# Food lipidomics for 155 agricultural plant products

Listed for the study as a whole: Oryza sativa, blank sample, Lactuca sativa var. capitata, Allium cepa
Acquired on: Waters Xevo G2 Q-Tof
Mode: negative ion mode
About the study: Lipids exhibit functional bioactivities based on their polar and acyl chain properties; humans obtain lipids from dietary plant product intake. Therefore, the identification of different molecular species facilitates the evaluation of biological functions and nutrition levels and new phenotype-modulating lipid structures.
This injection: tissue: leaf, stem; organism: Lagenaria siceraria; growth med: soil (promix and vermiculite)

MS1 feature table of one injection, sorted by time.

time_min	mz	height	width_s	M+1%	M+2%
10.11	754.412	2.1e2	1	-	-
10.11	134.899	2.2e2	3	-	-
10.12	160.844	2.6e2	2	-	-
10.13	951.515	2.8e2	2	-	-
10.13	756.441	2.3e2	2	-	-
10.13	937.543	4.9e2	3	-	-
10.13	146.880	2.8e2	2	-	-
10.13	187.943	2.4e2	3	-	-
10.13	732.432	2.1e2	2	-	-
10.14	107.024	3.0e2	1	-	-
10.15	257.822	3.5e2	4	-	-
10.15	938.537	5.6e2	3	45	-
10.15	144.883	3.7e2	3	-	-
10.16	694.457	5.1e2	3	-	-
10.16	219.849	2.7e2	1	-	-
10.16	732.445	2.5e2	3	-	-
10.16	123.056	2.9e2	7	-	-
10.17	299.204	5.7e2	2	-	-
10.17	952.521	2.5e2	2	73	-
10.17	754.437	3.3e2	2	45	-
10.18	693.449	6.9e2	19	-	-
10.18	243.902	2.1e2	2	-	-
10.18	255.824	1.9e2	3	-	-
10.18	142.883	3.4e2	6	-	-
10.19	670.454	5.5e2	7	-	-
10.19	937.532	5.5e2	4	-	-
10.19	146.966	3.8e2	5	-	-
10.19	102.934	2.4e2	1	-	-
10.20	320.720	3.7e2	2	-	-
10.20	101.936	2.4e2	3	-	-
10.20	769.430	1.9e2	2	-	-
10.21	672.465	3.1e2	2	-	-
10.21	201.959	2.3e2	2	-	-
10.21	124.052	2.1e2	2	-	-
10.21	756.427	2.0e2	2	-	-
10.21	144.882	4.6e2	2	-	-
10.23	697.471	3.0e2	3	-	-
10.23	696.459	2.4e2	3	-	-
10.23	243.902	2.1e2	3	-	-
10.23	146.879	1.9e2	3	-	-
10.24	697.483	3.6e2	4	-	-
10.24	485.287	2.7e2	2	-	-
10.24	106.041	5.3e2	1	-	-
10.24	322.716	4.8e2	3	-	-
10.24	142.881	2.4e2	2	-	-
10.25	734.462	2.1e2	2	-	-
10.25	299.202	7.4e2	3	-	-
10.25	937.529	3.8e2	3	-	-
10.25	134.894	2.4e2	2	-	-
10.25	159.977	2.3e2	2	-	-
10.26	162.894	2.9e2	3	-	-
10.27	127.050	3.8e2	2	-	-
10.27	158.977	6.9e2	5	-	-
10.27	691.442	3.2e2	2	-	-
10.27	320.720	3.5e2	3	-	-
10.28	195.812	5.6e2	7	-	-
10.28	692.449	4.8e2	2	-	-
10.28	694.456	2.8e2	5	-	-
10.29	939.518	1.9e2	2	-	-
10.29	144.882	3.9e2	12	-	-
10.29	322.717	3.8e2	2	-	-
10.29	142.881	3.2e2	3	-	-
10.30	107.025	2.8e2	1	-	-
10.30	732.445	2.7e2	3	-	-
10.31	754.425	2.8e2	2	-	-
10.31	130.043	2.1e2	3	-	-
10.31	124.047	2.0e2	1	-	-
10.32	670.461	5.6e2	6	-	-
10.32	695.460	2.7e2	2	-	-
10.33	937.547	4.4e2	5	-	-
10.33	243.896	2.0e2	2	-	-
10.33	670.451	5.6e2	3	-	-
10.33	951.520	4.0e2	3	-	-
10.34	127.050	2.8e2	2	-	-
10.34	322.713	2.4e2	3	-	-
10.34	691.428	4.8e2	1	-	-
10.34	695.484	3.1e2	2	-	-
10.34	696.458	2.2e2	3	-	-
10.35	123.057	5.0e2	1	-	-
10.35	199.802	4.1e2	2	-	-
10.35	134.035	3.3e2	2	-	-
10.35	221.841	2.2e2	2	-	-
10.35	107.028	2.1e2	2	-	-
10.36	128.036	2.4e2	2	-	-
10.36	939.545	2.0e2	3	-	-
10.36	127.054	2.5e2	2	-	-
10.37	299.201	6.0e2	3	-	-
10.37	257.823	3.6e2	2	-	-
10.37	733.445	1.9e2	2	-	-
10.38	146.968	4.1e2	4	-	-
10.38	938.549	3.3e2	4	-	-
10.38	180.843	6.6e2	2	-	-
10.38	199.807	3.0e2	5	-	-
10.39	197.810	7.3e2	3	-	-
10.39	696.470	2.3e2	2	-	-
10.39	671.469	6.4e2	1	-	-
10.39	732.463	2.0e2	2	-	-
10.40	142.883	3.3e2	3	-	-
10.40	755.446	2.4e2	2	-	-
10.40	159.979	2.3e2	2	-	-
10.40	322.714	3.0e2	2	-	-
10.40	127.050	2.1e2	2	-	-
10.41	952.522	1.9e2	4	-	-
10.42	320.721	4.3e2	2	-	-
10.42	142.879	2.2e2	2	-	-
10.43	110.039	2.3e2	1	-	-
10.43	144.876	2.0e2	3	-	-
10.43	951.509	2.0e2	4	-	-
10.43	197.807	6.2e2	3	-	-
10.43	938.532	5.9e2	2	-	-
10.43	134.035	3.7e2	1	-	-
10.44	219.847	3.8e2	3	-	-
10.44	673.481	2.6e2	3	-	-
10.45	101.935	2.6e2	5	-	-
10.45	732.458	2.5e2	2	-	-
10.45	755.430	2.1e2	1	-	-
10.45	951.534	2.7e2	1	-	-
10.45	148.053	2.7e2	2	-	-
10.45	672.466	3.4e2	2	-	-
10.45	694.445	2.8e2	3	-	-
10.45	675.694	2.6e2	2	-	-
10.45	221.846	2.4e2	2	-	-
10.45	137.038	1.9e2	3	-	-
10.46	937.531	4.7e2	1	-	-
10.46	734.456	2.0e2	5	-	-
10.46	146.968	4.4e2	1	-	-
10.46	320.716	2.1e2	2	-	-
10.47	754.432	4.0e2	2	-	-
10.47	692.440	3.1e2	2	-	-
10.47	485.288	2.5e2	2	-	-
10.47	221.842	1.9e2	3	-	-
10.48	197.811	6.9e2	7	-	-
10.48	144.879	3.4e2	2	-	-
10.48	951.497	3.0e2	1	-	-
10.48	937.525	2.7e2	4	-	-
10.48	121.041	1.9e2	2	-	-
10.48	670.456	5.6e2	8	-	-
10.48	938.548	3.5e2	2	-	-
10.48	732.442	2.0e2	1	-	-
10.50	696.467	3.2e2	3	65	-
10.50	134.037	2.8e2	2	-	-
10.50	127.050	2.2e2	3	-	-
10.50	195.812	6.3e2	4	-	-
10.50	124.054	2.3e2	4	-	-
10.50	492.104	2.1e2	3	-	-
10.51	698.484	2.7e2	2	-	-
10.51	320.715	3.2e2	2	-	-
10.52	322.714	3.8e2	2	-	-
10.52	672.473	4.3e2	4	-	-
10.52	322.720	3.9e2	1	-	-
10.52	136.053	2.3e2	4	-	-
10.52	191.856	1.9e2	2	-	-
10.53	691.445	3.1e2	2	-	-
10.53	320.721	5.4e2	3	-	-
10.53	243.955	3.6e2	1	-	-
10.53	755.431	2.0e2	2	-	-
10.54	324.714	2.3e2	3	-	-
10.54	300.209	1.9e2	3	-	-
10.54	199.806	3.7e2	8	-	-
10.54	159.975	2.8e2	3	-	-
10.54	255.825	2.4e2	4	-	-
10.56	697.488	3.6e2	3	-	-
10.56	106.041	2.0e2	2	-	-
10.56	732.448	1.9e2	6	-	-
10.56	696.464	2.7e2	1	-	-
10.58	219.849	6.4e2	4	-	-
10.58	197.810	7.1e2	3	-	-
10.58	322.713	3.3e2	3	-	-
10.59	146.963	4.7e2	2	-	-
10.59	125.034	2.4e2	2	-	-
10.60	180.840	6.4e2	3	-	-
10.60	199.803	4.1e2	1	-	-
10.60	144.883	3.6e2	9	-	-
10.60	197.807	7.0e2	3	-	-
10.60	951.516	5.2e2	4	-	-
10.60	953.512	4.3e2	2	-	-
10.60	320.718	4.3e2	3	-	-
10.60	697.473	3.2e2	3	-	-
10.60	293.180	2.9e2	2	-	-
10.61	199.811	2.4e2	3	-	-
10.61	938.536	3.8e2	4	70	48
10.61	691.447	3.3e2	2	-	-
10.62	146.967	5.3e2	6	-	-
10.62	221.844	3.8e2	1	-	-
10.62	754.432	3.2e2	3	-	-
10.62	937.546	6.2e2	2	-	-
10.62	195.812	6.0e2	12	-	-
10.62	123.057	2.4e2	4	-	-
10.63	696.473	2.0e2	4	-	-
10.64	693.457	6.2e2	4	-	-
10.64	756.448	2.4e2	3	-	-
10.65	938.530	5.0e2	2	-	-
10.65	142.885	4.0e2	1	-	-
10.66	693.444	4.1e2	4	-	-
10.66	695.474	7.1e2	3	-	-
10.66	694.453	3.5e2	4	-	-
10.66	322.720	2.4e2	2	-	-
10.66	255.823	1.9e2	2	-	-
10.67	197.808	6.4e2	2	-	-
10.67	734.466	2.3e2	2	-	-
10.67	699.485	2.8e2	2	-	-
10.67	124.053	2.8e2	2	-	-
10.67	150.064	3.6e2	2	-	-
10.67	106.044	2.0e2	4	-	-
10.67	757.440	1.9e2	3	-	-
10.68	101.934	2.0e2	2	-	-
10.69	134.037	4.5e2	2	-	-
10.69	199.807	3.4e2	5	-	-
10.69	697.486	3.1e2	2	-	-
10.70	691.435	4.8e2	2	-	-
10.70	187.941	2.8e2	2	-	-
10.70	756.445	2.6e2	3	-	-
10.70	696.460	2.3e2	4	-	-
10.70	162.895	2.9e2	1	-	-
10.71	693.457	4.6e2	3	-	-
10.71	938.550	3.5e2	1	-	-
10.71	148.056	2.6e2	2	-	-
10.71	138.021	2.5e2	2	-	-
10.72	197.808	5.1e2	2	-	-
10.72	144.880	4.2e2	1	-	-
10.72	322.716	3.2e2	2	-	-
10.72	243.958	5.1e2	2	-	-
10.73	299.201	5.6e2	2	-	-
10.73	673.479	2.4e2	2	-	-
10.73	694.458	3.1e2	5	-	-
10.73	754.436	2.5e2	5	-	-
10.74	670.456	5.4e2	4	-	-
10.74	159.978	3.0e2	3	-	-
10.74	142.879	2.0e2	2	-	-
10.74	696.472	2.7e2	2	-	-
10.74	951.515	2.0e2	3	-	-
10.75	158.891	2.9e2	1	-	-
10.75	180.836	6.2e2	3	-	-
10.76	219.849	4.1e2	3	-	-
10.76	123.058	3.3e2	5	-	-
10.76	106.044	1.9e2	3	-	-
10.77	144.058	2.9e2	2	-	-
10.77	699.492	2.4e2	2	-	-
10.77	696.486	4.0e2	2	48	-
10.78	257.822	2.0e2	2	-	-
10.78	692.443	1.9e2	3	-	-
10.78	670.460	5.0e2	3	-	-
10.78	110.041	2.8e2	1	-	-
10.78	146.971	2.6e2	3	-	-
10.79	150.070	2.6e2	1	-	-
10.80	195.814	5.0e2	4	-	-
10.80	160.896	2.3e2	3	-	-
10.80	221.841	2.0e2	2	-	-
10.80	695.460	6.9e2	4	-	-
10.80	257.825	4.0e2	1	-	-
10.80	320.719	3.5e2	3	-	-
10.80	951.510	2.2e2	3	-	-
10.81	732.446	2.6e2	5	-	-
10.81	146.968	4.8e2	5	-	-
10.81	124.050	2.4e2	3	-	-
10.81	127.052	1.9e2	3	-	-
10.82	692.441	2.2e2	2	-	-
10.82	107.027	3.0e2	2	-	-
10.83	144.883	5.3e2	4	-	-
10.83	134.033	4.4e2	2	-	-
10.84	693.444	6.5e2	2	-	-
10.84	938.541	3.3e2	4	-	-
10.84	101.935	3.0e2	3	-	-
10.84	320.724	2.9e2	2	-	-
10.84	938.524	3.3e2	2	-	-
10.85	199.804	4.0e2	1	-	-
10.85	142.883	3.6e2	2	-	-
10.85	734.454	3.3e2	1	-	-
10.86	195.810	3.1e2	2	-	-
10.86	952.511	2.2e2	3	-	-
10.86	221.842	3.2e2	2	-	-
10.86	756.437	2.8e2	1	-	-
10.87	219.845	3.8e2	4	-	-
10.87	123.055	3.2e2	2	-	-
10.87	697.480	3.9e2	6	29	-
10.88	693.457	4.9e2	8	-	-
10.88	694.443	2.6e2	4	-	-
10.88	299.206	5.0e2	2	-	-
10.88	197.814	4.5e2	3	-	-
10.88	187.946	3.0e2	6	-	-
10.88	322.721	2.9e2	2	-	-
10.88	121.040	2.0e2	1	-	-
10.89	951.517	1.9e2	2	-	-
10.90	732.440	2.2e2	3	-	-
10.91	694.457	2.2e2	2	-	-
10.91	324.714	1.9e2	2	-	-
10.92	937.549	4.7e2	1	-	-
10.92	159.980	2.8e2	3	-	-
10.92	109.044	7.3e2	2	-	-
10.93	733.457	3.5e2	2	-	-
10.93	159.066	2.3e2	2	-	-
10.94	195.815	4.2e2	2	-	-
10.94	320.717	2.5e2	2	-	-
10.94	695.469	7.1e2	3	-	-
10.94	754.436	5.2e2	3	-	-
10.95	670.451	5.9e2	3	-	-
10.95	758.471	4.4e2	2	-	-
10.95	257.820	3.0e2	2	-	-
10.95	195.810	6.8e2	4	-	-
10.95	124.051	2.3e2	1	-	-
10.96	672.473	3.6e2	3	-	-
10.96	130.046	1.9e2	2	-	-
10.96	243.901	3.5e2	1	-	-
10.97	937.535	3.2e2	5	-	-
10.97	734.466	2.1e2	3	-	-
10.97	670.463	5.5e2	2	-	-
10.98	231.936	2.6e2	3	-	-
10.98	938.554	2.6e2	2	-	-
10.98	162.894	2.0e2	3	-	-
10.98	106.039	2.0e2	4	-	-
10.99	195.812	6.1e2	4	-	-
10.99	692.444	3.8e2	3	-	-
10.99	697.499	2.4e2	1	-	-
10.99	693.447	5.4e2	2	-	-
10.99	951.511	3.7e2	2	-	-
10.99	221.842	2.2e2	2	-	-
11.00	320.720	3.5e2	1	-	-
11.00	199.806	4.0e2	3	-	-
11.00	144.880	3.3e2	3	-	-
11.00	243.950	2.3e2	3	-	-
11.00	319.232	2.0e2	1	-	-
11.01	696.474	3.4e2	4	-	-
11.02	121.041	3.7e2	3	-	-
11.02	137.036	2.4e2	2	-	-
11.02	938.543	4.4e2	3	-	-
11.02	697.476	2.5e2	2	-	-
11.02	221.846	1.9e2	6	-	-
11.02	756.456	3.2e2	3	-	-
11.03	136.052	3.2e2	4	-	-
11.03	695.461	4.6e2	5	-	-
11.03	322.723	3.2e2	2	-	-
11.03	101.933	2.6e2	2	-	-
11.04	672.470	4.3e2	3	-	-
11.04	691.433	4.1e2	3	-	-
11.04	937.546	3.6e2	4	-	-
11.04	243.898	2.4e2	2	-	-
11.04	123.058	3.0e2	2	-	-
11.04	780.447	2.4e2	2	-	-
11.05	134.037	2.4e2	1	-	-
11.05	694.451	2.0e2	2	-	-
11.06	754.432	4.4e2	1	-	-
11.06	146.964	2.9e2	3	-	-
11.07	180.840	7.3e2	3	-	-
11.07	187.943	2.0e2	2	-	-
11.07	693.452	6.8e2	5	-	-
11.07	318.716	3.1e2	2	-	-
11.07	219.846	3.1e2	1	-	-
11.08	324.721	2.5e2	3	-	-
11.08	148.053	2.2e2	4	-	-
11.09	144.882	4.8e2	12	-	-
11.09	691.434	4.7e2	2	-	-
11.09	756.443	2.6e2	3	32	-
11.09	670.456	4.7e2	2	-	-
11.09	134.036	2.2e2	1	-	-
11.10	951.536	3.6e2	3	-	-
11.10	106.040	3.5e2	3	-	-
11.10	697.478	4.2e2	3	-	-
11.10	672.469	3.4e2	2	-	-
11.11	694.457	3.9e2	4	-	-
11.11	136.051	2.5e2	2	-	-
11.11	146.967	4.8e2	4	-	-
11.11	139.007	3.1e2	3	-	-
11.11	320.720	2.7e2	3	-	-
11.11	127.055	2.1e2	2	-	-
11.12	732.453	2.6e2	8	-	-
11.12	101.933	2.0e2	3	-	-
11.12	182.852	1.9e2	2	-	-
11.12	197.812	4.7e2	2	-	-
11.12	938.528	4.3e2	2	-	-
11.12	322.712	3.6e2	3	-	-
11.13	952.523	2.4e2	2	-	-
11.13	187.946	2.0e2	2	-	-
11.14	937.538	7.2e2	2	-	-
11.14	693.456	6.0e2	1	-	-
11.14	695.463	5.0e2	2	-	-
11.14	692.440	2.4e2	4	-	-
11.14	318.722	2.4e2	1	-	-
11.14	940.537	1.9e2	3	-	-
11.15	146.970	3.2e2	2	-	-
11.15	159.977	2.2e2	2	-	-
11.15	938.542	3.5e2	2	-	-
11.15	693.448	5.1e2	2	-	-
11.15	299.205	4.5e2	3	-	-
11.16	231.935	2.5e2	2	-	-
11.17	134.036	3.8e2	2	-	-
11.18	219.842	3.8e2	1	-	-
11.19	938.550	4.6e2	2	-	-
11.19	937.553	2.9e2	2	-	-
11.19	939.540	2.4e2	4	-	-
11.19	195.810	4.9e2	2	-	-
11.19	734.470	4.2e2	2	-	-
11.19	672.475	3.8e2	7	-	-
11.20	124.049	3.1e2	2	-	-
11.20	219.846	2.9e2	1	-	-
11.20	107.027	2.8e2	3	-	-
11.21	110.042	2.3e2	3	-	-
11.21	695.472	4.6e2	7	-	-
11.21	755.442	2.0e2	2	-	-
11.21	159.893	2.0e2	1	-	-
11.22	697.479	2.6e2	2	-	-
